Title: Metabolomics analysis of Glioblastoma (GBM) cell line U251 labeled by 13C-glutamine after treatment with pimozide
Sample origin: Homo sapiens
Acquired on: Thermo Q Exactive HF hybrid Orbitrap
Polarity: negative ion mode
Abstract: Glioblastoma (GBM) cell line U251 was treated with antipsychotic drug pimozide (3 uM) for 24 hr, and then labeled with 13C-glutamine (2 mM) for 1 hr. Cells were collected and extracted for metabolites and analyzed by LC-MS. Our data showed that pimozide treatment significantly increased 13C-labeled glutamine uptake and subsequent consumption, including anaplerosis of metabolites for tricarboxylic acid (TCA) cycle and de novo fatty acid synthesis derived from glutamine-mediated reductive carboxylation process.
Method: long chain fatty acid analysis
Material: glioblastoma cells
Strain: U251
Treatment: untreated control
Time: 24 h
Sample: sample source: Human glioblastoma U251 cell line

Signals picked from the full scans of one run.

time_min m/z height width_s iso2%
9.35 618.304 8.6e4 2 -
9.35 604.288 5.5e4 2 -
9.35 402.997 4.9e4 92 -
9.35 608.231 8.7e4 3 -
9.35 565.057 5.8e4 11 -
9.36 297.207 5.8e4 3 -
9.36 403.193 4.9e4 4 -
9.36 450.300 5.2e4 3 -
9.36 685.368 5.0e4 3 -
9.36 376.308 5.4e4 3 -
9.36 323.187 1.4e5 4 -
9.36 257.213 5.4e4 4 -
9.37 450.264 2.3e5 3 -
9.38 360.258 2.8e5 3 -
9.38 357.229 8.8e4 3 -
9.39 701.167 1.2e5 4 18
9.39 498.263 1.8e5 3 -
9.39 391.287 1.5e5 3 -
9.39 392.291 8.9e4 2 -
9.39 435.005 7.3e4 64 -
9.40 431.318 6.9e4 3 -
9.40 408.252 7.5e4 3 -
9.43 404.151 1.9e5 4 -
9.43 381.313 7.2e4 3 -
9.44 367.177 1.3e5 7 -
9.44 620.319 5.3e4 3 -
9.44 610.247 6.7e4 3 -
9.44 399.323 1.4e5 2 -
9.44 412.283 9.0e4 3 -
9.45 355.177 1.7e5 4 -
9.45 511.387 5.0e4 3 -
9.46 496.305 1.3e5 3 -
9.46 510.320 8.6e4 3 -
9.47 570.342 3.3e5 3 -
9.47 594.343 6.6e4 3 -
9.47 229.181 1.1e5 4 -
9.48 492.237 9.2e4 4 -
9.49 571.290 1.9e5 4 -
9.49 281.176 1.1e5 4 -
9.49 565.003 5.1e4 2 -
9.49 239.166 7.1e4 11 -
9.49 498.320 6.9e4 2 -
9.50 207.103 2.1e5 4 -
9.50 227.166 1.6e5 4 -
9.50 299.147 8.8e4 5 -
9.50 365.141 6.4e4 4 -
9.50 512.336 5.4e4 2 -
9.50 494.253 1.7e5 4 -
9.50 507.321 9.3e4 3 -
9.51 565.049 5.5e4 2 -
9.51 495.370 9.8e4 3 -
9.51 481.354 8.9e4 3 -
9.52 484.050 5.1e4 3 -
9.53 223.134 1.6e5 4 -
9.53 685.417 5.9e4 3 -
9.54 222.114 2.7e5 4 -
9.54 408.253 1.6e5 5 -
9.55 285.171 1.3e5 5 -
9.55 619.291 1.0e5 3 -
9.55 440.350 8.5e4 2 -
9.55 249.150 5.9e4 4 -
9.55 565.058 5.0e4 4 -
9.56 422.328 2.6e5 3 -
9.56 450.264 1.4e5 3 -
9.56 297.048 1.3e5 3 -
9.56 327.254 5.5e4 5 -
9.57 265.148 1.3e5 5 -
9.57 374.292 5.7e4 3 -
9.58 269.176 1.0e5 5 -
9.58 496.304 7.1e4 5 -
9.58 414.997 5.5e4 34 -
9.59 359.163 9.3e4 4 -
9.59 357.175 6.3e4 4 -
9.60 311.150 3.1e5 4 -
9.60 267.160 1.7e5 4 -
9.60 299.223 1.3e5 4 -
9.60 528.330 1.0e5 2 -
9.60 300.201 8.5e4 10 -
9.61 249.163 1.7e5 15 -
9.61 339.218 5.6e4 4 -
9.62 324.172 2.0e5 3 -
9.62 257.212 7.6e4 3 -
9.62 455.241 7.1e4 3 -
9.62 526.315 6.9e4 3 -
9.63 413.339 7.8e4 2 -
9.64 542.346 1.0e5 3 -
9.65 556.363 7.2e4 2 -
9.65 239.069 3.3e5 4 -
9.65 548.300 7.4e4 3 -
9.66 247.171 5.6e4 4 -
9.66 534.284 1.1e5 3 -
9.66 493.354 9.2e4 3 -
9.66 479.338 8.6e4 3 -
9.66 225.186 6.8e4 3 -
9.66 570.278 6.2e4 3 -
9.66 452.272 5.4e4 3 -
9.66 365.141 7.0e4 5 -
9.66 291.161 5.4e4 6 -
9.67 345.171 1.3e5 32 -
9.67 375.145 5.3e4 3 -
9.67 440.998 4.9e4 18 -
9.68 281.176 2.0e5 3 -
9.68 477.359 8.7e4 3 -
9.68 244.200 1.5e5 3 -
9.68 565.057 6.5e4 2 -
9.69 600.332 1.0e5 3 -
9.69 586.318 1.5e5 3 -
9.69 359.187 7.8e4 11 -
9.69 379.217 6.0e4 4 -
9.69 494.253 1.5e5 4 -
9.70 583.044 8.6e4 56 -
9.70 509.337 2.3e5 2 -
9.70 523.352 1.6e5 2 -
9.70 565.003 5.6e4 6 -
9.71 576.332 5.5e4 3 -
9.71 279.187 1.3e5 32 -
9.71 623.419 8.0e4 3 -
9.71 562.316 7.7e4 3 -
9.71 609.403 8.6e4 3 -
9.71 301.130 5.8e4 6 -
9.71 752.533 5.1e4 3 -
9.72 555.302 6.0e4 3 -
9.72 535.316 1.8e5 3 -
9.73 610.247 2.8e5 3 -
9.73 620.320 2.6e5 3 11
9.73 770.502 1.6e5 3 -
9.73 606.303 1.6e5 3 -
9.73 478.294 1.2e5 3 -
9.73 582.341 1.1e5 3 -
9.73 634.335 9.9e4 3 -
9.73 528.286 9.5e4 3 -
9.73 551.035 8.8e4 143 -
9.73 479.297 7.2e4 3 -
9.73 467.010 6.2e4 32 -
9.73 512.263 5.8e4 3 -
9.73 565.057 5.7e4 1 -
9.73 381.229 5.3e4 4 -
9.73 209.155 5.1e4 8 -
9.73 522.997 6.2e4 63 -
9.74 569.274 2.1e5 3 -
9.74 662.369 1.3e5 2 -
9.74 453.308 1.1e5 2 -
9.74 526.315 1.1e5 3 -
9.74 676.386 1.1e5 2 -
9.74 467.323 1.0e5 3 -
9.74 585.329 1.5e5 11 -
9.74 615.054 6.3e4 33 -
9.75 629.015 5.5e4 23 -
9.75 357.228 7.4e4 3 -
9.76 356.281 1.9e5 34 -
9.76 342.266 1.8e5 35 -
9.76 371.256 1.5e5 3 -
9.76 565.057 5.3e4 2 -
9.76 587.284 5.2e4 2 -
9.76 311.169 6.3e4 4 -
9.76 283.192 5.8e4 5 -
9.76 481.344 4.9e4 3 -
9.77 297.049 7.1e4 3 -
9.77 355.195 9.3e4 5 -
9.77 509.298 5.1e4 2 -
9.77 523.314 5.0e4 2 -
9.77 315.198 8.8e4 3 -
9.78 586.376 5.8e4 2 -
9.78 572.358 9.0e4 3 -
9.79 267.197 1.2e5 7 -
9.80 396.312 6.1e4 3 -
9.80 253.218 3.0e5 3 -
9.80 456.334 2.1e5 3 -
9.81 371.245 5.2e4 2 -
9.81 608.359 5.0e4 3 -
9.81 671.388 1.8e5 3 -
9.81 657.373 1.6e5 3 -
9.81 313.182 2.3e5 3 -
9.82 378.279 8.8e4 3 31
9.82 385.308 6.1e4 3 -
9.82 634.335 5.3e4 3 -
9.83 610.247 1.5e5 3 -
9.83 620.320 1.4e5 3 -
9.83 606.302 8.5e4 3 -
9.83 582.343 5.4e4 3 -
9.83 478.294 5.5e4 3 -
9.83 528.287 5.4e4 3 -
9.83 535.316 1.0e5 3 -
9.83 611.250 6.4e4 3 -
9.84 594.341 5.0e4 3 -
9.85 359.164 7.2e4 7 -
9.85 407.329 1.8e5 3 -
9.86 597.008 6.1e4 42 -
9.86 323.169 6.0e4 4 -
9.86 257.213 4.9e4 3 -
9.87 569.023 9.8e4 54 -
9.87 587.011 8.4e4 30 -
9.87 281.176 9.3e4 4 -
9.87 371.226 7.4e4 3 -
9.87 522.999 6.1e4 7 -
9.88 505.134 4.9e4 3 -
9.88 399.251 7.9e4 2 -
9.88 573.182 6.2e4 3 -
9.88 575.250 5.9e4 2 -
9.88 485.150 5.3e4 3 -
9.88 253.217 1.5e5 3 -
9.88 456.334 1.1e5 3 -
9.88 342.302 7.5e4 2 -
9.89 442.318 1.6e5 3 -
9.89 247.073 1.0e5 4 -
9.89 555.004 8.7e4 86 -
9.89 377.162 7.3e4 9 -
9.89 489.000 5.8e4 6 -
9.89 484.156 1.1e5 5 -
9.89 242.072 8.6e4 3 -
9.89 563.031 5.2e4 47 -
9.89 523.264 5.0e4 2 -
9.90 629.352 9.4e4 2 -
9.90 555.283 1.1e5 6 -
9.90 628.385 1.0e5 3 -
9.90 301.111 9.7e4 3 -
9.90 334.995 7.3e4 148 -
9.90 565.050 6.3e4 7 -
9.90 635.289 5.8e4 1 -
9.90 217.854 5.8e4 7 -
9.90 477.359 5.7e4 3 -
9.90 408.991 5.3e4 46 -
9.90 662.469 5.3e4 2 -
9.90 521.006 5.0e4 2 -
9.90 351.181 1.2e5 4 -
9.90 399.006 7.9e4 81 -
9.90 441.110 7.0e4 7 -
9.90 480.246 6.9e4 4 -
9.90 363.124 6.5e4 8 -
9.90 327.218 6.1e4 45 -
9.90 379.217 6.1e4 3 -
9.90 611.249 4.9e4 2 -
9.90 237.150 2.6e5 3 -
9.90 614.371 1.2e5 3 -
9.90 283.191 9.3e4 3 -
9.90 443.105 5.2e4 1 -
9.91 535.315 1.3e5 3 -
9.91 610.247 1.2e5 3 -
9.91 634.334 5.4e4 2 -
9.91 479.242 2.7e5 4 -
9.91 579.023 6.6e4 67 -
9.91 549.017 5.8e4 2 -
9.91 653.211 5.2e4 2 -
9.91 600.389 5.2e4 1 -
9.91 367.001 6.2e4 123 -
9.91 464.998 5.5e4 2 -
9.91 645.030 5.1e4 2 -
9.92 397.187 8.6e4 4 -
9.92 478.294 7.8e4 2 -
9.92 554.289 2.8e5 6 -
9.92 620.320 1.1e5 3 -
9.92 606.304 7.7e4 2 -
9.92 372.988 6.8e4 73 -
9.92 295.158 9.8e4 7 -
9.92 697.370 5.8e4 2 -
9.92 540.326 3.2e5 4 -
9.92 241.181 2.2e5 3 -
9.92 711.383 6.5e4 2 -
9.93 746.467 6.2e4 2 -
9.93 427.095 5.1e4 8 -
9.93 597.017 6.2e4 1 -
9.93 541.332 8.3e4 3 -
9.93 363.079 5.8e4 5 -
9.93 581.026 5.7e4 2 -
9.93 335.132 5.2e4 2 -
9.94 526.315 3.2e5 3 -
9.94 216.854 2.3e5 8 -
9.94 675.045 5.7e4 1 -
9.94 669.199 5.5e4 2 -
9.94 615.048 5.7e4 6 -
9.94 315.076 1.3e5 3 -
9.94 199.852 7.7e4 12 -
9.94 334.139 1.5e5 9 -
9.94 597.010 6.8e4 30 -
9.95 239.165 5.9e4 6 -
9.95 533.045 6.9e4 24 -
9.95 297.047 6.6e4 3 -
9.95 406.069 6.1e4 11 -
9.95 431.096 1.7e5 5 -
9.95 447.006 6.0e4 2 -
9.95 403.000 5.2e4 1 -
9.96 253.217 1.5e5 3 -
9.96 415.139 1.2e5 10 -
9.96 456.333 1.0e5 3 -
9.96 442.318 1.6e5 3 -
9.96 401.124 7.1e4 10 -
9.96 629.022 6.5e4 2 -
9.96 440.997 5.3e4 11 -
9.96 334.206 2.3e5 4 -
9.96 329.234 7.1e4 7 -
9.97 267.156 1.1e5 5 -
9.97 531.024 5.4e4 4 -
9.97 529.029 5.3e4 3 -
9.97 350.126 2.3e5 11 -
9.97 323.107 6.8e4 10 -
9.97 483.008 5.3e4 2 -
9.98 405.066 2.2e5 10 -
9.98 499.019 6.3e4 8 -
9.99 300.218 7.0e4 3 -
9.99 430.085 1.0e5 5 -
9.99 620.361 5.0e4 2 -
9.99 476.279 8.5e4 3 -
10.00 429.081 3.3e5 5 -
10.00 381.229 1.0e5 3 -
10.00 559.256 8.5e4 3 -
10.00 452.998 5.0e4 28 -
10.00 395.328 4.9e4 3 -
10.00 381.019 5.7e4 47 -
10.00 573.271 8.1e4 3 -
10.01 279.162 8.4e4 4 -
10.01 282.208 7.0e4 3 -
10.02 359.170 5.2e4 5 -
10.02 455.242 1.7e5 3 14
10.02 556.313 5.6e4 3 -
10.02 477.359 4.9e4 3 -
10.03 408.258 2.6e5 3 -
10.03 485.001 5.4e4 15 -
10.03 555.312 1.3e5 3 -
10.03 609.138 1.4e5 4 -
10.04 197.119 1.2e5 4 -
10.04 529.031 5.4e4 4 -
10.05 431.329 2.2e5 2 -
10.05 272.232 1.4e5 16 -
10.05 524.337 7.8e4 3 -
10.05 578.348 1.3e5 3 -
10.05 571.280 4.9e4 3 -
10.05 564.332 1.9e5 6 -
10.06 565.334 5.8e4 6 -
10.06 450.263 6.8e4 3 -
10.06 490.331 6.0e4 3 -
10.07 374.140 9.4e4 3 -
10.07 390.323 9.0e4 3 -
10.07 404.339 6.5e4 3 -
10.07 297.207 5.4e4 4 -
10.07 523.313 2.2e5 2 -
10.07 476.315 9.8e4 3 -
10.08 510.301 7.2e4 3 -
10.08 253.181 2.3e5 3 -
10.08 565.049 5.1e4 2 -
10.08 509.297 2.2e5 3 -
10.08 524.313 6.1e4 2 -
10.09 593.274 1.1e5 3 -
10.09 355.196 8.7e4 3 -
10.09 332.245 1.2e5 3 -
10.09 269.176 5.4e4 4 -
10.10 346.261 1.4e5 3 -
10.10 495.257 1.1e5 4 -
10.10 455.329 8.6e4 2 -
10.10 256.847 5.2e4 22 -
10.10 283.192 1.2e5 6 -
10.11 542.346 5.2e4 3 -
10.11 422.268 1.6e5 3 -
10.11 273.092 3.3e5 3 -
10.12 553.370 1.5e5 1 -
10.12 567.380 1.3e5 2 -
10.12 271.193 5.1e4 6 -
10.12 488.896 5.9e4 3 -
10.12 428.875 1.8e5 3 -
10.12 552.331 3.3e5 3 -
10.12 476.877 1.2e5 3 -
10.13 229.181 1.2e5 4 -
10.13 490.893 4.9e4 3 -
10.13 430.872 1.5e5 3 -
10.13 472.883 7.5e4 3 -
10.13 432.869 6.2e4 3 -
10.13 478.875 5.3e4 3 -
10.13 339.218 1.5e5 5 -
10.13 474.880 1.4e5 3 -
10.13 426.878 9.6e4 3 -
10.15 565.057 5.1e4 3 -
10.15 337.203 7.4e4 6 -
10.15 489.301 1.4e5 2 -
10.16 640.197 5.2e4 3 -
10.16 496.413 1.1e5 2 -
10.16 524.336 2.9e5 3 -
10.16 583.287 4.9e4 3 -
10.16 568.267 1.9e5 3 -
10.17 502.285 3.1e5 3 -
10.17 447.300 2.1e5 2 -
10.17 600.205 1.6e5 3 -
10.17 582.285 1.5e5 3 -
10.17 622.376 8.8e4 3 -
10.17 505.296 5.5e4 3 -
10.17 374.140 6.0e4 3 -
10.17 357.151 7.2e4 3 -
10.18 257.213 1.2e5 3 -
10.18 357.192 4.9e4 4 -
10.19 390.171 8.3e4 3 -
10.20 566.348 8.0e4 3 -
10.20 606.283 8.2e4 3 -
10.21 354.266 1.1e5 23 -
10.21 453.229 1.1e5 3 -
10.21 624.206 8.0e4 3 -
10.21 407.302 7.5e4 2 -
10.21 388.156 6.1e4 3 -
10.21 592.268 1.1e5 2 -
10.21 467.244 8.3e4 3 -
10.21 283.155 6.6e4 4 -
10.21 607.284 6.0e4 3 -
10.22 536.356 1.8e5 3 -
